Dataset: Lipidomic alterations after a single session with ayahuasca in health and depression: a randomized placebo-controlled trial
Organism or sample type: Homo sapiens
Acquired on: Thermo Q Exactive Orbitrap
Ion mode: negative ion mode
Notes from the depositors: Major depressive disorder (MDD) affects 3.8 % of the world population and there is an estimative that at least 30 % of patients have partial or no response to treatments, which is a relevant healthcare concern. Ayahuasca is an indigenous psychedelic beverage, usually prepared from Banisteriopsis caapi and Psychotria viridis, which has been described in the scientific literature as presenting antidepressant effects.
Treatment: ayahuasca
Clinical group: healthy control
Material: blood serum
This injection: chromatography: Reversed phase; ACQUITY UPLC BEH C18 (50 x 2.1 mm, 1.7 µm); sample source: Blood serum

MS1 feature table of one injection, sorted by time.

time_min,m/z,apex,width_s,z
0.76,494.7049,1.1e5,3,-
0.76,199.0068,1.0e5,4,-
0.76,567.2084,9.8e4,4,-
0.76,230.0127,9.2e4,4,-
0.76,330.8613,8.9e4,4,-
0.76,497.1489,8.8e4,4,-
0.76,381.1012,8.4e4,3,-
0.76,518.7219,8.3e4,4,-
0.76,254.9494,7.7e4,12,-
0.77,118.9695,4.5e5,7,-
0.77,130.9573,4.3e5,4,-
0.77,238.8912,4.2e5,4,-
0.77,165.0192,3.9e5,5,-
0.77,115.0037,3.8e5,5,-
0.77,201.1132,3.4e5,7,-
0.77,192.9585,2.8e5,5,-
0.77,131.0350,2.6e5,5,-
0.77,173.0455,2.5e5,4,-
0.77,255.0876,2.4e5,5,-
0.77,292.8180,2.3e5,4,-
0.77,189.0405,2.1e5,4,-
0.77,165.0053,2.0e5,5,-
0.77,425.0533,1.9e5,6,-
0.77,460.7632,1.6e5,4,-
0.77,274.8969,1.4e5,7,-
0.77,231.0872,1.3e5,6,-
0.77,230.9165,1.2e5,9,-
0.77,273.0982,1.2e5,5,-
0.77,266.8036,1.1e5,3,-
0.77,289.1291,9.7e4,7,-
0.77,118.9420,9.4e4,5,-
0.77,178.0509,9.1e4,3,-
0.77,189.0770,8.6e4,4,-
0.77,323.0209,8.3e4,4,-
0.77,213.0768,8.2e4,15,-
0.77,270.7982,8.2e4,3,-
0.77,331.1762,8.2e4,26,-
0.77,175.0611,8.1e4,4,-
0.77,334.8635,7.7e4,6,-
0.77,255.1238,7.2e4,29,-
0.77,245.0665,7.2e4,5,-
0.77,143.0349,7.2e4,8,-
0.78,171.0662,3.6e5,4,-
0.78,290.9059,3.2e5,6,-
0.78,245.1029,2.5e5,4,-
0.78,258.9037,2.3e5,6,-
0.78,245.0487,1.9e5,5,-
0.78,369.1741,1.8e5,6,-
0.78,269.9010,1.8e5,6,-
0.78,227.0923,1.5e5,4,-
0.78,239.0920,1.4e5,4,-
0.78,259.1187,1.4e5,9,-
0.78,273.1344,1.4e5,13,-
0.78,127.0765,1.3e5,5,-
0.78,519.2398,1.3e5,31,-
0.78,437.1274,1.2e5,5,-
0.78,281.9736,1.2e5,7,-
0.78,385.1505,1.2e5,4,-
0.78,198.9755,1.1e5,7,-
0.78,220.9414,1.1e5,3,-
0.78,427.0503,1.0e5,7,-
0.78,182.0320,1.0e5,4,-
0.78,443.1925,1.0e5,4,-
0.78,259.0822,9.7e4,4,-
0.78,226.0180,9.3e4,4,-
0.78,329.1605,9.1e4,36,-
0.78,263.1037,8.6e4,4,-
0.78,225.1129,8.1e4,30,-
0.78,287.1139,7.9e4,9,-
0.78,199.0611,7.6e4,5,-
0.78,562.9968,7.2e4,4,-
0.80,128.0353,4.5e5,5,-
0.80,330.9558,3.1e5,4,-
0.80,445.2079,3.1e5,5,-
0.80,424.8561,3.0e5,3,-
0.80,430.8353,2.5e5,2,-
0.80,223.9847,2.4e5,4,-
0.80,181.0507,2.3e5,6,-
0.80,117.0194,2.2e5,6,-
0.80,448.8455,1.7e5,2,-
0.80,373.8977,1.7e5,4,-
0.80,575.2708,1.5e5,6,-
0.80,368.8827,1.4e5,6,-
0.80,142.9097,1.2e5,12,-
0.80,372.8861,1.1e5,8,-
0.80,371.1704,9.4e4,4,-
0.80,186.9296,8.8e4,4,-
0.80,362.9814,7.9e4,7,-
0.80,276.9313,7.8e4,5,-
0.81,315.1450,4.6e5,6,-
0.81,140.9128,2.1e5,9,-
0.81,213.0126,1.0e5,3,-
0.81,406.9360,8.9e4,3,-
0.81,237.0766,8.8e4,4,-
0.81,141.0070,7.2e4,5,-
0.82,140.9717,2.4e5,10,-
0.82,131.0713,1.5e5,10,-
0.82,267.1236,1.0e5,4,-
0.82,203.0925,9.7e4,10,-
0.83,141.0111,4.0e5,7,-
0.83,117.0558,1.8e5,8,-
0.83,145.0869,1.0e5,16,-
0.85,141.0627,2.1e5,4,-
0.85,149.0607,1.7e5,10,-
0.85,137.0356,8.9e4,7,-
0.85,214.8328,8.3e4,4,-
0.85,176.9837,8.2e4,13,-
0.85,172.9498,7.2e4,4,-
0.86,146.0459,4.0e5,5,-
0.86,398.9273,9.0e4,22,-
0.86,239.0957,7.3e4,12,-
0.87,263.0125,1.1e5,7,-
0.87,146.9598,1.1e5,10,-
0.87,311.1403,1.1e5,5,-
0.88,146.9828,3.4e5,5,-
0.88,141.0611,2.3e5,13,-
0.88,478.9338,1.8e5,25,-
0.88,373.0105,1.3e5,13,-
0.88,148.9800,1.1e5,4,-
0.88,155.1077,9.6e4,17,-
0.88,172.1060,8.6e4,7,-
0.89,201.0380,3.0e5,4,-
0.89,291.0076,2.1e5,24,-
0.89,144.0277,2.0e5,7,-
0.89,469.0291,1.5e5,17,-
0.89,103.0401,7.4e4,8,-
0.91,262.9896,2.9e5,6,-
0.91,358.9453,2.5e5,25,-
0.91,345.0154,1.0e5,9,-
0.91,253.1443,9.0e4,32,-
0.91,112.0016,8.2e4,5,-
0.92,309.1708,2.5e5,5,-
0.92,151.0260,2.4e5,4,-
0.92,378.1532,2.3e5,4,-
0.92,220.1464,2.2e5,4,-
0.92,447.1341,1.4e5,4,-
0.92,178.0953,1.4e5,12,-
0.92,440.9492,1.2e5,17,-
0.92,141.0920,1.0e5,63,-
0.92,498.9301,9.7e4,4,-
0.92,340.9667,9.5e4,7,-
0.92,463.0122,9.3e4,17,-
0.92,283.0286,9.0e4,10,-
0.92,165.0920,8.7e4,4,-
0.92,300.0095,7.7e4,8,-
0.93,195.1390,3.2e5,6,-
0.93,449.1501,2.3e5,4,-
0.93,496.8900,1.8e5,34,-
0.93,356.1712,1.2e5,4,-
0.93,283.1915,1.0e5,7,-
0.93,327.0004,9.8e4,38,-
0.93,351.1340,9.4e4,4,-
0.93,500.9160,9.2e4,12,-
0.93,616.8232,7.3e4,19,-
0.94,418.9671,1.9e5,33,-
0.94,473.2390,1.8e5,4,-
0.94,448.3068,1.5e5,4,-
0.94,208.9850,1.1e5,4,-
0.94,329.2331,9.3e4,10,-
0.94,249.1496,8.7e4,24,-
0.94,311.2227,7.9e4,9,-
0.94,337.9654,7.2e4,13,-
0.96,124.0073,4.6e5,5,-
0.96,239.0772,4.6e5,5,-
0.96,113.0245,3.3e5,6,-
0.96,143.0349,3.2e5,5,-
0.96,119.0350,3.0e5,5,-
0.96,223.0822,3.0e5,4,-
0.96,101.0244,2.3e5,5,-
0.96,279.0390,1.6e5,5,-
0.96,277.1809,9.4e4,7,-
0.96,293.9456,9.4e4,30,-
0.96,263.0177,8.4e4,3,-
0.96,315.1810,7.7e4,13,-
0.96,149.0454,7.4e4,4,-
0.97,418.9127,3.1e5,26,-
0.97,199.0379,1.6e5,5,-
0.97,306.0579,1.2e5,4,-
0.97,243.0621,1.2e5,5,-
0.97,376.8913,1.1e5,60,-
0.97,474.9081,1.0e5,32,-
0.98,474.8537,2.3e5,36,1
0.98,195.0873,1.6e5,4,-
0.98,163.0612,1.0e5,9,-
0.98,727.3179,9.2e4,4,-
0.98,141.0276,7.5e4,14,-
0.99,181.0719,3.1e5,5,-
0.99,135.0314,3.0e5,4,-
0.99,217.0482,2.9e5,7,-
0.99,597.2548,2.0e5,4,-
0.99,563.2706,1.2e5,5,-
0.99,284.9905,7.4e4,13,-
1.01,467.1919,4.1e5,5,1
1.01,407.1709,1.9e5,4,-
1.01,169.1234,1.1e5,14,-
1.01,509.2389,8.8e4,4,-
1.01,319.1395,8.3e4,4,-
1.02,467.3118,1.3e5,21,-
1.02,283.1186,1.1e5,8,-
1.02,375.1661,9.6e4,35,-
